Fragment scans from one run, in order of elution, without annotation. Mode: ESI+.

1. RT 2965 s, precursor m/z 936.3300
strong (>30%): 283.013 675.536 676.599 878.571 918.055
medium (5-30%): 631.548 774.448 876.358 892.010 918.690

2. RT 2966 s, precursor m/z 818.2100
strong (>30%): 183.932 633.596 758.637 759.547 799.767 800.678
medium (5-30%): 632.565 757.643 781.585 801.773

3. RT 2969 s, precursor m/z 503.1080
strong (>30%): 149.045 281.052 299.062 344.977
medium (5-30%): 147.066 167.056 221.085 239.095 326.966 359.029

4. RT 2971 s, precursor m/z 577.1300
strong (>30%): 220.994 239.197 265.204 281.091 355.054 414.989 489.048 558.470 559.524
medium (5-30%): 560.440

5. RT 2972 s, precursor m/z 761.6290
strong (>30%): 183.979 718.423
medium (5-30%): 185.002 523.293 576.565 620.587 702.552 719.461 725.607 743.665

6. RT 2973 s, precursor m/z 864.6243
strong (>30%): 355.044 623.628 665.601 679.657 763.550 805.640 806.564 846.421 847.450
medium (5-30%): 779.570

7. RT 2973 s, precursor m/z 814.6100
strong (>30%): 629.610 673.599 756.661
medium (5-30%): 184.056 544.415 627.591 628.637 796.727
weak (<5%): 755.507

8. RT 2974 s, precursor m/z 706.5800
strong (>30%): 184.074
medium (5-30%): 125.000 185.077 186.078

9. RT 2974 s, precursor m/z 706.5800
strong (>30%): 184.015 184.996
medium (5-30%): 185.998 688.604
weak (<5%): 186.989

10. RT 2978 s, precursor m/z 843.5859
strong (>30%): 184.073 221.069
medium (5-30%): 123.092 185.077 193.037

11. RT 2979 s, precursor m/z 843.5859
strong (>30%): 221.055 651.580 658.589 825.600
medium (5-30%): 183.967 623.599 725.613 783.568 784.599 807.535

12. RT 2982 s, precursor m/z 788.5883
strong (>30%): 183.973 603.550 647.532
medium (5-30%): 581.110 729.488 730.559 745.607 769.698 770.641

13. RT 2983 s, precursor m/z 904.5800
strong (>30%): 644.563 872.485 886.645 887.658
medium (5-30%): 599.600 605.655 844.448 845.554 846.611 868.645

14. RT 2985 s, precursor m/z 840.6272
strong (>30%): 655.598 782.588
medium (5-30%): 184.005 781.617 822.667
weak (<5%): 654.744

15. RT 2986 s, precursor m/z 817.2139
strong (>30%): 184.037 632.687 757.501 798.669 799.669
medium (5-30%): 518.059 756.521 758.597 781.487 789.128

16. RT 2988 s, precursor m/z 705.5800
strong (>30%): 184.074
medium (5-30%): 185.077 186.078
weak (<5%): 125.000

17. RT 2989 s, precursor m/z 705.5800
strong (>30%): 184.007 184.993
medium (5-30%): 185.956 687.540

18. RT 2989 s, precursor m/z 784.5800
strong (>30%): 183.983
medium (5-30%): 184.959 185.938 725.493 726.624 766.591
weak (<5%): 643.522

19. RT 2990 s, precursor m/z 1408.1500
strong (>30%): 703.599 704.565 705.571 886.699 887.674 888.663
medium (5-30%): 706.305

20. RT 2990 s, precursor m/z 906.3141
strong (>30%): 184.073
medium (5-30%): 124.076 149.045 221.085 225.044 341.014 341.305 355.073 359.030 627.531

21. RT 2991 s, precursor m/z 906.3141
strong (>30%): 627.558
medium (5-30%): 280.103 355.120 429.137 783.620 846.683 847.681 848.706 887.762 888.738

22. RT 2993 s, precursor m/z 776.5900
strong (>30%): 183.990 635.506 741.149 758.708
medium (5-30%): 502.999 551.545 591.552 717.552 718.652 759.641

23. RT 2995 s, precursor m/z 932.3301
strong (>30%): 627.626
medium (5-30%): 286.966 287.868 653.725 703.669 790.777 872.531 873.687 896.281 914.560

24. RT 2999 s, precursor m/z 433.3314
strong (>30%): 127.029 141.025 275.065 289.081 320.880 322.844 415.377
medium (5-30%): 85.065 293.117 307.116

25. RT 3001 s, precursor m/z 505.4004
strong (>30%): 283.141 460.408 487.453 488.527
medium (5-30%): 184.059 281.174 373.190 417.085 447.277 489.238

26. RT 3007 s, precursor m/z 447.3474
strong (>30%): 141.056 289.063 307.161
medium (5-30%): 99.069 148.963
weak (<5%): 431.158

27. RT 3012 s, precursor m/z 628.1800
strong (>30%): 237.060 341.302
medium (5-30%): 238.082 239.048 269.204 342.303
weak (<5%): 203.144 311.091 313.161

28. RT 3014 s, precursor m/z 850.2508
strong (>30%): 355.085 815.141
medium (5-30%): 281.053 341.000 371.063 429.091 445.120 503.091 519.227 577.215

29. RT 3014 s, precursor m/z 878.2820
strong (>30%): 355.023 371.035 445.084 815.077
medium (5-30%): 266.993 280.988 429.059 503.047 519.160 577.128

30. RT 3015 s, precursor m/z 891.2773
strong (>30%): 611.741 612.713 624.350 728.545 803.633 805.639 806.672 827.917 872.880 873.787

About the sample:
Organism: Mus musculus
Acquired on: LTQ Orbitrap Velos
Sample: material: lung; time: 2 days; method: lipidomics LC-MS/MS positive mode, LTQ Orbitrap Velos
Study: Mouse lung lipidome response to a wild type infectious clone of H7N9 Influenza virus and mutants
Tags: omics, lipidomics, H7N9
